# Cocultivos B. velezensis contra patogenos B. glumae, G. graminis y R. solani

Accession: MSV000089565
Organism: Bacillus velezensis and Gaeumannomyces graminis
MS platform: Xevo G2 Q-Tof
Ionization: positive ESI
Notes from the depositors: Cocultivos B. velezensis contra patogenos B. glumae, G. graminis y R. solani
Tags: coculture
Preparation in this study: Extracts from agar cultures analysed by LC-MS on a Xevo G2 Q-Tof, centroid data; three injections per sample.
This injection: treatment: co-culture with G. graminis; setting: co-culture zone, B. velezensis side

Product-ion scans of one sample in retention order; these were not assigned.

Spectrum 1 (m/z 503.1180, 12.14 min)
281.0572 999
147.0702 423
265.0240 359
326.9696 325
149.0473 253
282.0568 221
248.9949 133
328.9708 79
266.0172 76
150.0524 73
283.0520 67
148.0708 66
73.0483 63
221.0910 60
267.0020 49
299.0722 44
327.9712 41
267.0313 39
344.0291 37
249.9931 34
250.2554 27
266.0357 23
329.9720 23
222.0698 21

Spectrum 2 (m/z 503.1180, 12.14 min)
281.0564 999
147.0703 536
265.0248 416
326.9742 314
149.0482 310
282.0571 202
248.9920 135
327.9719 130
73.0501 130
283.0584 127
328.9659 112
266.0235 108
267.0218 87
221.0921 75
150.0507 70
344.9684 46
331.1247 44
301.0555 43
251.9730 32
148.0710 29
151.0462 25
341.0252 25
131.0405 24
284.0531 24
223.0772 24
300.0648 23
400.9926 23
155.9808 22

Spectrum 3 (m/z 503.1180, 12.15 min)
281.0568 999
147.0690 533
326.9731 461
149.0479 377
282.0540 306
265.0270 302
283.0490 149
248.9918 113
266.0229 105
73.0511 102
221.0907 71
328.9709 51
149.0714 49
131.0404 45
299.0742 40
267.0272 38
269.0007 38
284.0571 38
249.0073 37
148.0719 37
150.0480 36
400.9919 36
300.0663 35
249.9960 34
283.0685 32
73.0449 32
384.9559 32
327.9696 32

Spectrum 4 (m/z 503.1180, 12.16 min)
281.0565 999
265.0226 517
147.0698 467
282.0581 358
326.9704 327
149.0476 273
248.9934 162
283.0523 93
266.0267 89
73.0498 77
221.0952 65
384.9633 64
299.0681 56
222.0905 53
327.9719 46
148.0663 41
267.0340 32
328.9574 31
207.0325 31
324.9928 30
150.0428 29
328.9813 25
208.0430 24
151.0516 23
341.0218 23
462.9418 21

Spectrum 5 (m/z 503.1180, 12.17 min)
281.0552 999
147.0698 479
326.9720 362
149.0488 306
265.0266 236
73.0490 176
282.0565 137
327.9723 110
283.0525 109
148.0705 98
248.9961 84
328.9758 82
221.0880 49
384.9559 42
299.0724 41
150.0520 41
267.0287 41
400.9982 39
262.1452 37
266.0388 34
223.0817 27
249.9964 27
131.0370 23
344.9666 23
265.0816 23
341.0244 22
267.0090 21
460.9567 21

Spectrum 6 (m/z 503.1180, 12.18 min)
281.0554 999
147.0690 463
326.9726 376
149.0484 372
265.0237 305
282.0495 179
248.9936 161
73.0514 143
267.0192 130
328.9665 91
283.0510 87
250.9789 82
148.0730 71
327.9731 71
266.0238 61
150.0495 50
249.9883 40
299.0677 39
401.9947 37
248.9769 36
221.0777 34
221.0990 32
384.9601 29
250.2524 27
386.9526 27
282.0742 27
301.0648 27
325.9902 25

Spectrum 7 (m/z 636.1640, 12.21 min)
636.1576 999
634.1541 11

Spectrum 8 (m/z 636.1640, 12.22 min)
636.1574 999
589.8662 9

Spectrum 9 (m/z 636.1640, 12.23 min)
635.1573 999
636.1573 572

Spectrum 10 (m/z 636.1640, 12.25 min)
636.1570 999
634.1609 11
121.1059 10

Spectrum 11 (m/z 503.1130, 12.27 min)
281.0565 999
147.0693 613
265.0245 534
149.0495 508
326.9720 333
282.0582 278
266.0204 156
283.0540 148
248.9852 121
148.0712 97
299.0611 77
327.9716 73
73.0498 72
328.9711 58
150.0523 52
250.9728 36
116.0559 36
400.9966 36
267.0067 35
221.0921 35
250.9942 35
267.0208 35
341.0278 30
321.1770 29
131.0401 27
331.1283 27
249.9902 23
397.8442 23

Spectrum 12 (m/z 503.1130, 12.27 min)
281.0549 999
265.0252 526
149.0470 496
147.0700 489
326.9740 442
327.9710 190
283.0478 172
248.9957 160
282.0591 143
73.0504 112
267.0014 89
221.0953 89
116.0564 80
299.0686 80
266.0205 75
268.0102 72
148.0664 63
399.3259 54
267.0302 50
321.1645 46
131.0409 44
150.0489 39
324.9942 36
250.9681 35
398.9984 32
384.9504 30
400.8575 30
328.9726 30

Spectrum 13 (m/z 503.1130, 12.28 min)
281.0558 999
147.0689 450
265.0242 435
326.9714 409
149.0478 259
282.0565 195
248.9930 125
116.0567 117
283.0534 105
266.0273 77
221.0888 69
249.9936 66
331.1293 57
328.9658 56
327.9696 51
73.0515 51
148.0696 50
151.0480 31
207.0378 30
267.0282 30
324.9875 27
225.0756 27
283.0294 25
121.1020 23
267.0120 23
150.0440 22
218.0461 22
147.8682 22

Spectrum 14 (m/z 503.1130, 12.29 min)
281.0562 999
147.0676 527
265.0248 417
326.9719 314
149.0496 200
248.9940 132
282.0539 129
73.0491 109
116.0570 104
283.0544 98
221.0883 87
266.0234 76
148.0711 66
267.0183 57
172.1194 44
328.9592 43
327.9763 42
401.0037 34
328.9763 33
343.0279 31
192.9934 30
384.9616 29
284.0532 28
117.9899 28
228.1181 27
207.0402 25
147.1237 24
283.0288 24

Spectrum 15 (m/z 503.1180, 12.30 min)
281.0555 999
116.0562 501
147.0684 414
265.0251 399
149.0481 335
326.9711 192
282.0559 165
266.0254 126
172.1170 107
327.9730 98
283.0524 86
248.9919 74
267.0188 72
221.0914 70
148.0668 68
299.0674 53
73.0487 52
223.0785 31
150.0489 31
250.9939 31
328.9698 30
321.1629 30
324.9939 29
117.0441 27
131.0413 24
151.0474 24
240.2305 21

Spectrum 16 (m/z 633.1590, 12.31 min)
633.1599 999
376.0367 13
589.3721 13
594.7275 12
576.3900 12
612.3992 11
598.4055 10
287.1548 10
502.2420 9
317.2109 9
591.4217 9
596.0772 9
108.0827 8
163.0587 8
254.2818 8
209.0295 7
407.1249 7
267.9959 7
479.2372 7
346.9794 6
268.9885 6
532.3714 6
506.4236 6
228.1396 6
297.2141 6
121.0666 6
230.0891 6
152.0611 6

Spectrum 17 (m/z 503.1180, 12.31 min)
281.0564 999
116.0554 731
326.9708 440
147.0693 424
265.0270 396
172.1207 261
149.0483 244
282.0602 235
73.0502 177
221.0886 138
248.9930 125
267.0178 89
283.0562 69
266.0262 68
148.0752 55
117.0573 54
150.0522 48
324.9977 44
331.1254 43
327.9836 41
299.0676 39
284.0457 36
327.9575 31
146.1114 30
231.0069 30
327.9713 29
400.9946 28
95.0885 27

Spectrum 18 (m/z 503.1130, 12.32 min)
116.0563 999
281.0558 313
172.1188 241
147.0698 209
265.0238 168
326.9735 111
149.0498 109
282.0565 85
73.0484 62
221.0889 60
283.0561 49
59.9924 43
266.0265 40
57.0723 37
248.9936 37
117.0610 36
299.0635 32
327.9667 27
328.9708 24
148.0683 23

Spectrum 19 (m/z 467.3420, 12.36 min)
467.3412 999
323.2241 185
324.2294 26
172.1196 10
116.0567 7
185.1590 6

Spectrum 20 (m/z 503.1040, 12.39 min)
116.0561 999
172.1195 261
281.0565 168
147.0690 76
265.0235 75
149.0479 55
59.9927 48
326.9706 47
117.0561 43
282.0588 39
283.0534 29
173.1207 27
266.0267 23

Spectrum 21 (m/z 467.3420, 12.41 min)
467.3409 999
323.2246 236
324.2267 39
265.1811 6
172.1179 5

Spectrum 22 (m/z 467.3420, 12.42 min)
467.3413 999
323.2242 187
324.2271 28
172.1175 11
149.0262 5

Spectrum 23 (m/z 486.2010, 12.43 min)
219.1793 999
203.1465 370
172.1188 301
116.0559 188
220.1824 180
173.1227 47
204.1526 40
117.0599 26
147.1236 26
121.1048 25
119.0897 25

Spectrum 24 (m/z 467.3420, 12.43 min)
467.3413 999
323.2263 164
324.2255 28
116.0514 11
325.2278 7
229.1699 5

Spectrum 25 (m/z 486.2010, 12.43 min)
219.1784 999
172.1194 378
203.1463 369
116.0561 183
220.1782 127
204.1498 42
265.0746 27
173.1290 26
133.1026 23

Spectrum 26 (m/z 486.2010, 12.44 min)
219.1787 999
172.1187 451
203.1466 299
116.0559 226
220.1810 123
161.1342 27
119.0881 25

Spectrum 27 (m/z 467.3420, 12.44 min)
467.3399 999
323.2249 125
324.2245 40
385.1857 14
452.0795 11
265.1862 7
116.0548 6
128.1464 6

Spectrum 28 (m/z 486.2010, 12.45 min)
219.1783 999
172.1194 451
203.1477 289
116.0566 232
220.1832 149
133.1029 52
121.1070 47
161.1350 43
173.1233 35
136.0638 29
117.0598 29
119.0847 26
135.1208 24
204.1519 23
174.1081 21

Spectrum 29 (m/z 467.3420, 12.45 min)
467.3405 999
323.2246 186
172.1202 28
324.2238 23
385.1822 14
149.0290 12
283.1843 8
324.2392 7
270.2928 7
219.0168 7
361.9447 7
385.2053 6
171.0282 5

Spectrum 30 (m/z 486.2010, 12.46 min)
219.1792 999
172.1188 622
116.0554 362
203.1468 349
220.1838 123
133.1055 52
136.0668 47
161.1387 39
173.1209 34
204.1500 33
59.9924 32
81.0715 30
91.0588 30
188.1259 29
119.0898 26
174.1165 24
186.1344 24
105.0671 23

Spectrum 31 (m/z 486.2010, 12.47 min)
219.1794 999
116.0560 532
172.1201 430
203.1474 253
220.1839 90
136.0620 75
173.1205 62
204.1529 51
400.9944 32
147.0674 29
376.0644 29
208.0034 22
390.1130 21
133.1021 20
141.0718 20
270.0281 20

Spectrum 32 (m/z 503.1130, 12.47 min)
281.0560 999
147.0683 436
326.9686 341
265.0238 339
149.0475 327
116.0558 231
73.0499 136
248.9947 135
327.9678 130
282.0589 125
328.9737 120
283.0473 101
172.1193 91
148.0709 86
267.0214 77
221.0899 70
150.0521 68
266.0254 66
117.0545 57
151.0442 37
250.9721 36
266.9983 33
207.0415 32
299.0680 30
222.0888 30
156.0752 29
485.2207 28
152.0551 26

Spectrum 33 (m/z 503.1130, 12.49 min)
281.0565 999
147.0698 508
265.0253 371
326.9707 327
282.0546 295
149.0480 248
248.9945 164
283.0486 156
116.0567 152
327.9734 149
148.0698 124
73.0482 124
328.9691 93
221.0871 88
384.9676 70
284.0541 51
392.4391 45
266.0219 41
267.0084 36
151.0431 32
269.0007 31
265.1634 29
324.9934 29
341.0292 29
485.2559 28
299.0702 28
150.0427 26
379.3331 25

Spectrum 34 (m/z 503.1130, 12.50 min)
281.0577 999
147.0683 725
265.0241 619
326.9707 353
149.0479 334
116.0540 263
282.0533 258
73.0478 192
327.9692 141
283.0547 134
267.0223 125
328.9729 122
266.0275 108
250.9751 106
248.9923 91
221.0927 89
131.0376 82
299.0647 79
150.0511 60
118.0482 60
324.9748 52
486.2523 52
258.0045 51
172.1219 49
222.0887 46
148.0716 41
261.0754 36
208.0382 34

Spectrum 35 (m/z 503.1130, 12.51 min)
281.0544 999
265.0245 491
149.0498 434
326.9719 381
147.0686 352
282.0576 255
116.0544 155
267.0103 150
148.0704 122
73.0493 118
172.1194 72
327.9632 69
328.9743 53
299.0685 48
283.0492 47
255.1576 45
150.0485 43
221.0892 43
248.9938 42
266.0239 38
250.9787 35
321.1649 35
123.1168 34
200.0610 33
341.0096 30
222.0864 29
207.0331 26
301.0702 25

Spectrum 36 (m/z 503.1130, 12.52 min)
281.0564 999
147.0683 600
326.9720 376
265.0269 373
149.0493 296
282.0551 288
283.0508 216
73.0504 171
266.0250 170
327.9726 119
148.0731 81
248.9912 76
299.0623 76
267.0049 71
116.0507 67
221.0894 64
341.0244 60
311.2857 59
116.0604 52
249.9858 43
284.0498 39
151.0432 37
275.8472 36
324.9934 36
150.0528 35
399.0079 33
329.0042 32
189.1658 31

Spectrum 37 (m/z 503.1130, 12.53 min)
281.0555 999
147.0699 621
326.9696 391
265.0241 363
149.0495 305
283.0518 188
327.9725 185
248.9958 183
282.0562 142
328.9663 118
73.0486 100
116.0576 78
267.0027 68
301.0587 66
221.0860 66
266.0265 62
135.1147 52
148.0726 48
250.9945 47
131.0391 44
148.0648 39
324.9925 37
267.0304 37
149.0702 37
249.9939 37
415.0419 35
433.2896 34
469.3002 34

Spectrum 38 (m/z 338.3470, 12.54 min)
256.2686 999
257.2703 155
88.0782 122
102.0946 98
83.0883 36
95.0878 24
93.0719 24

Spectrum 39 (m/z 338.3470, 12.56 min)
256.2684 999
257.2725 169
102.0949 107
88.0782 102
116.1099 31
83.0883 28
95.0892 26
93.0724 26
79.0580 21
130.1240 21
107.0886 21

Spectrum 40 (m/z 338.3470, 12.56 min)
256.2687 999
257.2724 152
88.0790 125
102.0941 102
83.0893 38
93.0724 27
95.0892 24
116.1095 23

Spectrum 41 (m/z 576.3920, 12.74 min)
576.3909 999
165.1326 22
323.1498 13
172.1178 12
116.0572 10
307.2272 8
371.1558 6
353.1285 6
325.1462 6

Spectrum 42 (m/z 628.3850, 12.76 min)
404.1302 999
516.2566 611
136.0429 533
628.3842 492
134.0636 277
405.1336 207
517.2607 187
248.1701 51
137.0467 29
518.2615 25

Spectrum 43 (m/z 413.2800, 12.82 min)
189.0205 999
301.1451 598
413.2764 405
116.0549 328
326.9674 235
171.0109 232
268.9972 142
73.0508 138
172.1201 121
252.9501 115
59.9927 84
302.1485 77
88.0233 71
230.2549 65
186.1213 63
189.0671 61
251.9658 61
57.0727 52
267.0062 52
91.0578 51
268.0077 48
71.0867 47
253.9568 45
250.9878 44
190.0229 43
74.0514 42
222.9517 35
225.0431 35

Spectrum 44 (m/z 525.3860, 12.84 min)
525.3839 999
381.2673 362
382.2706 53
323.2255 45
341.2361 12
339.2184 9
324.2304 8

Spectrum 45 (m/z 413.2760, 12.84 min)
189.0208 999
267.0023 885
73.0492 666
250.9702 484
116.0563 456
301.1463 404
268.9948 368
252.9565 336
268.0036 313
413.2814 298
326.9718 277
88.0251 240
324.0048 178
147.0702 155
74.0535 134
128.1431 121
172.1233 119
190.0227 116
171.0117 91
302.1378 91
324.9914 77
302.1611 76
256.2618 75
191.0231 73
253.9515 73
251.9686 67
327.9693 64
302.1513 56

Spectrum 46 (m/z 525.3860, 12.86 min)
525.3837 999
381.2673 334
382.2706 64
323.2256 44
324.2287 8
208.1483 8
339.2195 8
341.2335 7

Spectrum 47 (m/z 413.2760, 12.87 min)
326.9701 999
250.9805 545
267.0048 531
116.0536 286
189.0006 284
267.9983 233
73.0500 202
189.0251 189
301.1463 164
109.1065 143
268.9915 143
252.9612 138
327.9742 95
129.0684 94
202.0810 94
249.9853 92
285.0167 87
230.2520 82
74.0483 80
253.9559 77
57.0717 67
328.2019 66
171.0006 64
121.1027 62
133.1043 61
283.1697 57
172.1224 56
323.0291 54

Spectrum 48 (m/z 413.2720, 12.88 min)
326.9705 999
327.9680 633
250.9676 417
266.9983 298
269.0018 238
139.8305 235
189.0229 233
172.1174 217
251.9710 207
328.9568 170
328.9883 151
399.0120 142
268.0091 140
413.2741 131
373.2775 123
301.1579 119
253.9558 114
372.1777 112
192.0076 100
191.9953 91
252.9864 79
347.8044 79
157.0122 77
254.9691 77
226.2234 75
267.9933 75
342.3008 72
269.9783 70

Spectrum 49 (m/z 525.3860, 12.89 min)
525.3824 999
381.2664 364
382.2691 58
323.2240 44
339.2192 17
341.2331 8

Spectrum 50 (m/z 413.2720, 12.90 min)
326.9746 999
327.9468 274
116.0575 235
377.2874 212
268.0080 182
302.1541 166
84.0970 139
251.9653 135
327.9755 128
301.1507 119
268.9731 112
198.1282 110
371.1977 98
116.0471 96
308.9657 89
296.9261 80
59.9930 75
144.0872 75
152.1147 75
74.0509 73
267.0045 73
368.1375 73
87.0980 71
186.1346 68
230.8243 68
204.1048 66
269.9919 66
328.9546 66

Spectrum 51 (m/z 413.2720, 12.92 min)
326.9698 999
116.0568 961
327.9704 559
172.1184 306
88.0249 247
147.0681 247
372.1770 207
268.0073 194
73.0519 169
189.0135 169
171.1226 120
374.3053 101
358.1216 86
189.0739 84
95.0828 82
327.0078 80
117.0521 61
135.1201 61
139.1127 59
107.0853 57
179.1267 57
252.9692 55
329.1317 55
111.0852 53
143.9442 53
151.0353 53
171.0086 53
185.1397 53
